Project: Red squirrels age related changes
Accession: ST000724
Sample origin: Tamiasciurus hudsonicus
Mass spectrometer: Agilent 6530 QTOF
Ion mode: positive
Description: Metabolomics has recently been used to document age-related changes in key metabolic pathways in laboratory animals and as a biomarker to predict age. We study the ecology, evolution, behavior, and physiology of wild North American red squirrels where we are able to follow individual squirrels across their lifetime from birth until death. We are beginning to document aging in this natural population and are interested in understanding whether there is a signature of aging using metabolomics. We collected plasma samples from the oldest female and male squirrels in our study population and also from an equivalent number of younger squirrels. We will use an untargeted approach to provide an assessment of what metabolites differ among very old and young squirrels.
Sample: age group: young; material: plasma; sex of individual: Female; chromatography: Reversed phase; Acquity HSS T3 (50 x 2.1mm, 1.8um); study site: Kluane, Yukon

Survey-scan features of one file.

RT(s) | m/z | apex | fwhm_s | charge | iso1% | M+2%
155 | 291.038 | 2.3e3 | 8 | - | - | -
155 | 100.081 | 5.0e3 | 8 | - | - | -
156 | 239.047 | 5.5e3 | 6 | - | - | -
156 | 374.094 | 4.6e3 | 6 | - | - | -
156 | 298.080 | 3.6e3 | 5 | 1 | 25 | -
156 | 320.063 | 2.4e3 | 5 | - | - | -
157 | 141.019 | 3.0e3 | 3 | - | - | -
160 | 158.003 | 4.5e3 | 27 | - | - | -
161 | 132.101 | 6.0e3 | 47 | - | - | -
161 | 115.038 | 3.4e3 | 4 | - | - | -
161 | 203.072 | 3.2e3 | 4 | - | - | -
162 | 118.086 | 7.3e3 | 59 | - | - | -
163 | 126.973 | 3.0e3 | 6 | - | - | -
164 | 182.985 | 4.9e3 | 60 | - | - | -
164 | 151.060 | 2.4e3 | 6 | - | - | -
165 | 202.143 | 5.4e3 | 7 | - | - | -
166 | 230.096 | 3.5e3 | 12 | - | - | -
166 | 298.115 | 2.4e3 | 8 | - | - | -
168 | 337.054 | 4.1e3 | 5 | 1 | 15 | -
170 | 127.050 | 2.5e3 | 10 | - | - | -
171 | 137.047 | 3.2e3 | 14 | - | - | -
171 | 366.126 | 3.5e3 | 7 | 1 | 24 | -
173 | 250.094 | 2.9e3 | 5 | 1 | 30 | -
173 | 157.084 | 2.9e3 | 9 | - | - | -
173 | 225.044 | 6.6e3 | 5 | - | - | -
173 | 311.123 | 2.8e3 | 5 | - | - | -
174 | 135.012 | 3.6e3 | 5 | - | - | -
174 | 242.070 | 3.4e3 | 12 | - | - | -
174 | 132.001 | 2.6e3 | 13 | - | - | -
174 | 207.032 | 3.6e3 | 8 | - | - | -
176 | 276.181 | 5.4e3 | 9 | 1 | 18 | -
179 | 207.087 | 5.4e3 | 10 | 1 | 19 | -
180 | 185.077 | 2.6e3 | 7 | - | - | -
181 | 182.079 | 2.6e3 | 8 | - | - | -
182 | 158.081 | 8.1e3 | 9 | - | - | -
182 | 194.115 | 2.3e3 | 5 | - | - | -
183 | 180.063 | 1.5e4 | 9 | - | - | -
183 | 140.070 | 2.4e3 | 9 | - | - | -
183 | 100.112 | 2.8e3 | 8 | - | - | -
184 | 194.117 | 2.5e3 | 42 | 1 | 18 | -
184 | 202.144 | 1.1e4 | 7 | - | - | -
184 | 146.117 | 1.0e4 | 7 | - | - | -
184 | 215.089 | 5.1e3 | 41 | 1 | 18 | -
184 | 141.053 | 3.9e3 | 13 | - | - | -
185 | 97.969 | 3.5e3 | 59 | - | - | -
189 | 382.179 | 2.4e3 | 5 | 1 | 24 | -
191 | 126.975 | 3.5e3 | 56 | - | - | -
191 | 171.063 | 3.2e3 | 7 | - | - | -
194 | 348.106 | 2.3e3 | 5 | - | - | -
194 | 225.111 | 2.3e3 | 8 | - | - | -
196 | 259.116 | 3.4e3 | 8 | - | - | -
197 | 142.965 | 3.4e3 | 61 | - | - | -
199 | 144.102 | 9.6e3 | 7 | - | - | -
203 | 129.537 | 6.2e3 | 8 | - | - | -
203 | 150.051 | 5.1e3 | 8 | 2 | 12 | -
203 | 258.069 | 3.0e3 | 8 | - | - | -
207 | 150.056 | 2.7e3 | 2 | - | - | -
208 | 158.004 | 4.7e3 | 27 | - | - | -
209 | 235.094 | 8.7e3 | 7 | 1 | 15 | -
209 | 195.105 | 2.6e3 | 6 | - | - | -
210 | 261.102 | 5.7e3 | 7 | - | - | -
210 | 279.135 | 3.2e3 | 12 | - | - | -
210 | 196.060 | 2.6e3 | 7 | - | - | -
214 | 146.117 | 3.3e3 | 6 | - | - | -
215 | 194.117 | 3.1e3 | 15 | - | - | -
216 | 311.160 | 5.1e3 | 6 | 1 | 19 | -
216 | 485.090 | 2.6e3 | 4 | 1 | 21 | -
216 | 367.067 | 2.3e3 | 5 | - | - | -
216 | 203.027 | 5.1e3 | 4 | - | - | -
216 | 61.008 | 5.0e3 | 6 | - | - | -
217 | 169.047 | 1.3e4 | 5 | - | - | -
218 | 129.055 | 5.2e3 | 9 | - | - | -
218 | 667.198 | 2.7e3 | 7 | - | - | -
218 | 270.098 | 1.5e4 | 5 | 1 | 15 | 5
219 | 243.054 | 4.6e3 | 9 | 1 | 21 | 51
219 | 111.044 | 4.0e3 | 8 | - | - | -
220 | 217.105 | 1.5e4 | 8 | - | - | -
220 | 195.122 | 3.8e3 | 9 | - | - | -
220 | 118.081 | 5.0e3 | 5 | - | - | -
220 | 431.170 | 4.1e3 | 7 | - | - | -
220 | 399.213 | 3.6e3 | 4 | 1 | 26 | 49
221 | 179.070 | 8.0e3 | 7 | - | - | -
221 | 131.065 | 3.3e3 | 8 | - | - | -
221 | 170.060 | 2.4e3 | 7 | - | - | -
221 | 146.061 | 1.4e4 | 7 | - | - | -
221 | 130.065 | 6.0e3 | 8 | - | - | -
221 | 133.079 | 4.7e3 | 8 | - | - | -
221 | 197.108 | 4.3e3 | 5 | - | - | -
221 | 433.165 | 4.1e3 | 7 | 1 | 32 | 28
221 | 145.078 | 3.3e3 | 7 | - | - | -
221 | 160.091 | 2.8e3 | 7 | - | - | -
222 | 159.091 | 1.6e4 | 7 | - | - | -
222 | 132.084 | 9.2e3 | 6 | - | - | -
222 | 161.085 | 7.4e3 | 7 | - | - | -
222 | 147.060 | 7.4e3 | 7 | 1 | 12 | -
222 | 144.080 | 6.7e3 | 7 | - | - | -
222 | 143.070 | 4.1e3 | 7 | - | - | -
222 | 402.141 | 3.2e3 | 9 | 1 | 19 | -
225 | 384.116 | 3.9e3 | 5 | 1 | 19 | -
225 | 312.131 | 3.8e3 | 8 | - | - | -
232 | 318.166 | 2.8e3 | 7 | - | - | -
232 | 197.127 | 4.3e3 | 6 | 1 | 14 | -
233 | 132.101 | 3.1e3 | 95 | - | - | -
233 | 151.078 | 2.4e3 | 5 | - | - | -
234 | 59.050 | 3.7e3 | 6 | - | - | -
234 | 287.075 | 2.5e3 | 7 | - | - | -
234 | 153.053 | 2.5e3 | 10 | - | - | -
235 | 432.150 | 3.7e3 | 8 | 1 | 26 | -
236 | 188.128 | 9.4e3 | 3 | - | - | -
236 | 205.048 | 4.4e3 | 7 | 1 | 14 | -
236 | 131.523 | 2.5e3 | 8 | - | - | -
236 | 123.044 | 3.0e3 | 7 | - | - | -
238 | 155.068 | 2.8e3 | 6 | - | - | -
239 | 115.075 | 3.3e3 | 5 | - | - | -
240 | 339.993 | 2.4e3 | 3 | - | - | -
241 | 194.065 | 3.2e3 | 5 | 1 | 13 | -
242 | 180.064 | 1.0e4 | 6 | - | - | -
242 | 158.081 | 9.4e3 | 6 | 1 | 19 | 5
242 | 83.050 | 4.7e3 | 7 | 1 | 8 | -
246 | 118.086 | 6.2e3 | 51 | - | - | -
246 | 251.053 | 4.2e3 | 8 | - | - | -
246 | 382.021 | 3.6e3 | 12 | 1 | 20 | -
246 | 242.029 | 2.8e3 | 7 | 2 | 28 | -
246 | 597.105 | 2.7e3 | 5 | 1 | 36 | -
246 | 183.529 | 1.0e4 | 12 | 2 | 21 | -
246 | 306.050 | 1.0e4 | 5 | 2 | 30 | -
246 | 343.060 | 4.9e3 | 11 | 1 | 20 | -
246 | 611.092 | 4.7e3 | 6 | - | - | -
246 | 626.060 | 2.4e3 | 6 | - | - | -
247 | 159.028 | 7.4e3 | 10 | - | - | -
247 | 194.066 | 5.3e3 | 9 | - | - | -
247 | 627.064 | 4.6e3 | 5 | 1 | 28 | 21
247 | 359.133 | 4.6e3 | 6 | - | - | -
247 | 325.032 | 4.6e3 | 7 | - | - | -
247 | 449.082 | 2.8e3 | 4 | 2 | 46 | -
247 | 194.116 | 2.7e3 | 32 | - | - | -
247 | 340.996 | 4.0e3 | 11 | 1 | 18 | -
247 | 371.028 | 3.3e3 | 3 | - | - | -
247 | 339.991 | 2.7e3 | 10 | - | - | -
249 | 167.014 | 2.3e3 | 23 | - | - | -
251 | 323.610 | 1.2e4 | 5 | 2 | 38 | -
251 | 214.051 | 1.1e4 | 8 | 1 | 11 | -
251 | 144.064 | 3.6e3 | 8 | - | - | -
251 | 174.058 | 3.0e3 | 8 | - | - | -
251 | 192.069 | 9.8e3 | 8 | 1 | 11 | -
252 | 143.107 | 6.5e3 | 13 | - | - | -
252 | 181.084 | 4.9e3 | 7 | - | - | -
252 | 183.099 | 1.6e4 | 12 | - | - | -
252 | 247.144 | 1.6e4 | 6 | 1 | 16 | 4
252 | 125.096 | 2.3e3 | 16 | - | - | -
254 | 187.095 | 1.1e4 | 5 | - | - | -
254 | 197.079 | 7.7e3 | 13 | - | - | -
254 | 165.112 | 2.9e3 | 5 | - | - | -
256 | 236.128 | 5.2e3 | 6 | 1 | 20 | -
258 | 115.076 | 2.4e3 | 5 | - | - | -
259 | 139.074 | 3.3e3 | 6 | - | - | -
259 | 246.169 | 3.8e3 | 5 | - | - | -
261 | 246.075 | 3.2e3 | 5 | - | - | -
261 | 175.532 | 4.6e3 | 6 | 2 | 20 | -
261 | 225.111 | 2.8e3 | 9 | - | - | -
262 | 288.108 | 5.1e3 | 10 | - | - | -
263 | 220.120 | 3.3e3 | 4 | - | - | -
264 | 189.019 | 5.1e3 | 6 | - | - | -
265 | 211.060 | 5.1e3 | 7 | - | - | -
265 | 244.066 | 3.2e3 | 6 | - | - | -
265 | 192.066 | 2.3e3 | 5 | - | - | -
265 | 187.108 | 8.6e3 | 6 | - | - | -
265 | 209.090 | 3.9e3 | 4 | - | - | -
265 | 160.096 | 3.6e3 | 9 | - | - | -
265 | 261.144 | 2.7e3 | 7 | - | - | -
267 | 157.084 | 1.1e4 | 5 | 1 | 10 | -
268 | 182.079 | 4.3e3 | 10 | - | - | -
268 | 210.046 | 5.5e3 | 9 | - | - | -
268 | 135.102 | 3.0e3 | 5 | - | - | -
269 | 175.034 | 3.5e3 | 10 | - | - | -
269 | 267.043 | 3.0e3 | 9 | - | - | -
269 | 226.016 | 3.7e3 | 9 | - | - | -
270 | 127.111 | 4.0e3 | 9 | - | - | -
270 | 145.122 | 1.6e4 | 7 | 1 | 14 | -
270 | 163.133 | 9.5e3 | 8 | 1 | 9 | -
270 | 251.072 | 2.6e3 | 9 | - | - | -
270 | 71.050 | 2.4e3 | 8 | - | - | -
271 | 225.105 | 7.9e3 | 5 | 1 | 19 | -
271 | 284.150 | 6.7e3 | 7 | 1 | 18 | -
272 | 417.128 | 3.6e3 | 6 | - | - | -
272 | 109.101 | 2.4e3 | 7 | 1 | 16 | -
272 | 395.146 | 7.5e3 | 5 | - | - | -
274 | 223.064 | 9.5e3 | 5 | 1 | 9 | -
274 | 298.097 | 1.3e4 | 4 | 1 | 14 | -
275 | 419.140 | 3.1e3 | 4 | 1 | 28 | -
281 | 248.118 | 7.7e3 | 8 | 1 | 19 | -
282 | 151.073 | 3.7e3 | 6 | - | - | -
285 | 177.112 | 3.0e3 | 7 | - | - | -
285 | 199.095 | 1.4e4 | 7 | - | - | -
285 | 99.081 | 5.7e3 | 8 | - | - | -
285 | 159.101 | 5.6e3 | 7 | 1 | 14 | -
285 | 181.084 | 4.3e3 | 5 | - | - | -
286 | 141.091 | 5.9e3 | 6 | 1 | 17 | -
286 | 116.029 | 3.0e3 | 101 | - | - | -
287 | 126.976 | 3.4e3 | 21 | - | - | -
